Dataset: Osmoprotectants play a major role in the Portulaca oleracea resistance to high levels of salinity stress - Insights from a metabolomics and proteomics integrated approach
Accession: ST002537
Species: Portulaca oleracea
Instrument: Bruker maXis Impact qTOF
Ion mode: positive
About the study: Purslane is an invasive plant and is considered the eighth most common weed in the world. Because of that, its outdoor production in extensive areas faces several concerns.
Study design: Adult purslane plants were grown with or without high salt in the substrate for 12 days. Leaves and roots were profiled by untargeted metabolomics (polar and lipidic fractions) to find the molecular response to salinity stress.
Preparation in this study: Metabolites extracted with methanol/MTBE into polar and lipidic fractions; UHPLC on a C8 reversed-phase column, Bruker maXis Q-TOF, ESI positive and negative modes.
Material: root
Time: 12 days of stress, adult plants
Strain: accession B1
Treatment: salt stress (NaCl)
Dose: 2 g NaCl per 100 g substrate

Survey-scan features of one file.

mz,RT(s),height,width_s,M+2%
371.3,936,4.2e3,4,-
759.7,936,3.2e3,8,-
754.7,937,5.8e3,10,-
775.7,937,4.7e3,12,-
922.0,937,3.1e3,40,-
759.7,937,4.6e3,2,-
305.1,939,6.7e3,30,-
323.1,939,2.8e3,3,-
323.1,941,3.2e3,6,-
371.3,944,3.9e3,7,-
323.1,948,2.7e3,2,-
323.1,952,3.5e3,4,-
548.4,954,3.6e3,294,-
371.3,959,3.9e3,10,-
867.7,961,3.1e3,6,-
922.0,962,3.4e3,7,-
874.8,964,3.7e3,5,-
767.7,965,2.8e3,10,-
877.7,965,6.1e3,11,-
867.7,965,3.7e3,3,-
371.3,966,3.6e3,6,-
847.8,966,4.3e3,12,-
766.6,966,3.9e3,11,-
867.7,967,3.6e3,4,-
922.0,967,3.0e3,5,-
846.8,968,7.5e3,12,-
893.7,968,1.2e4,11,27
880.7,968,4.0e3,9,-
872.8,969,2.1e4,11,23
878.7,969,3.9e3,13,-
922.0,969,3.1e3,5,-
323.1,970,3.5e3,6,-
371.3,972,3.7e3,3,-
323.1,973,3.5e3,4,-
371.3,975,3.9e3,6,-
323.1,981,3.1e3,7,-
371.3,982,3.8e3,10,-
922.0,985,3.1e3,16,-
305.1,986,7.4e3,27,-
919.7,986,2.9e3,13,-
289.2,986,2.9e3,74,-
547.4,987,8.0e3,152,-
323.1,989,3.2e3,2,-
898.8,990,5.6e3,11,29
371.3,991,3.3e3,3,-
323.1,993,3.1e3,6,-
305.1,993,6.7e3,14,-
922.0,995,2.9e3,9,-
371.3,996,4.7e3,4,-
822.8,996,2.8e3,25,-
803.7,999,2.7e3,12,-
922.0,1001,3.0e3,2,-
323.1,1001,3.7e3,13,-
371.3,1003,4.0e3,6,-
782.8,1003,2.8e3,11,-
305.1,1005,6.8e3,15,-
854.7,1005,3.0e3,9,-
869.7,1008,9.4e3,11,-
922.0,1008,3.1e3,8,-
848.8,1009,1.6e4,12,20
853.7,1009,5.1e3,12,-
323.1,1009,4.0e3,6,-
875.8,1010,4.0e3,7,-
871.7,1010,2.7e3,12,-
922.0,1013,3.4e3,6,-
323.1,1013,2.9e3,2,-
874.8,1014,7.0e3,6,-
895.7,1015,4.2e3,12,-
371.3,1015,3.9e3,9,-
875.8,1016,4.0e3,6,-
323.1,1020,3.3e3,4,-
371.3,1021,4.1e3,5,-
305.1,1023,6.0e3,9,-
294.9,1023,2.6e3,13,-
371.3,1026,3.9e3,3,-
323.1,1026,3.5e3,5,-
305.1,1027,6.4e3,6,-
922.0,1027,2.9e3,5,-
371.3,1028,4.0e3,8,-
874.8,1031,2.9e3,4,-
901.8,1031,3.5e3,16,-
921.7,1033,3.4e3,14,-
323.1,1034,3.6e3,8,-
874.8,1034,2.9e3,4,-
900.8,1035,6.7e3,13,-
371.3,1036,4.0e3,2,-
922.0,1037,3.6e3,27,-
371.3,1039,4.3e3,4,-
323.1,1040,3.6e3,2,-
371.3,1042,3.7e3,3,-
323.1,1044,3.9e3,4,-
323.1,1045,3.2e3,6,-
371.3,1051,4.3e3,8,-
323.1,1053,3.5e3,8,-
824.8,1056,3.0e3,17,-
871.7,1056,2.6e3,12,-
323.1,1056,3.5e3,2,-
338.3,1058,3.5e3,273,-
371.3,1059,4.2e3,9,-
897.7,1059,3.0e3,5,-
850.8,1060,4.3e3,15,-
323.1,1064,2.8e3,5,-
447.3,1065,4.4e3,813,-
922.0,1065,2.9e3,8,-
897.7,1067,4.1e3,5,-
323.1,1067,3.2e3,4,-
371.3,1069,3.9e3,8,-
897.7,1069,3.8e3,2,-
876.8,1070,6.9e3,21,-
897.7,1072,3.5e3,1,-
307.2,1072,2.6e3,14,-
881.8,1074,2.6e3,21,-
897.7,1075,3.9e3,8,-
877.8,1076,4.6e3,21,-
902.8,1077,3.4e3,17,-
371.3,1078,4.6e3,6,-
323.1,1078,3.5e3,10,-
922.0,1078,3.7e3,13,-
305.1,1082,7.5e3,50,-
323.1,1082,3.3e3,2,-
922.0,1084,3.2e3,8,-
371.3,1087,4.5e3,4,-
323.1,1088,3.3e3,6,-
323.1,1091,2.9e3,2,-
371.3,1091,4.3e3,14,-
922.0,1093,4.0e3,35,-
323.1,1093,2.8e3,2,-
585.4,1097,4.7e3,121,-
371.3,1104,3.1e3,4,-
305.1,1105,3.4e3,3,-
294.9,1166,2.7e3,29,-
371.3,1179,2.9e3,12,-
294.9,1180,2.9e3,23,-
922.0,1192,2.7e3,33,-
489.8,1197,3.0e3,2,-
471.8,1197,3.0e3,2,-
294.9,1202,2.6e3,5,-
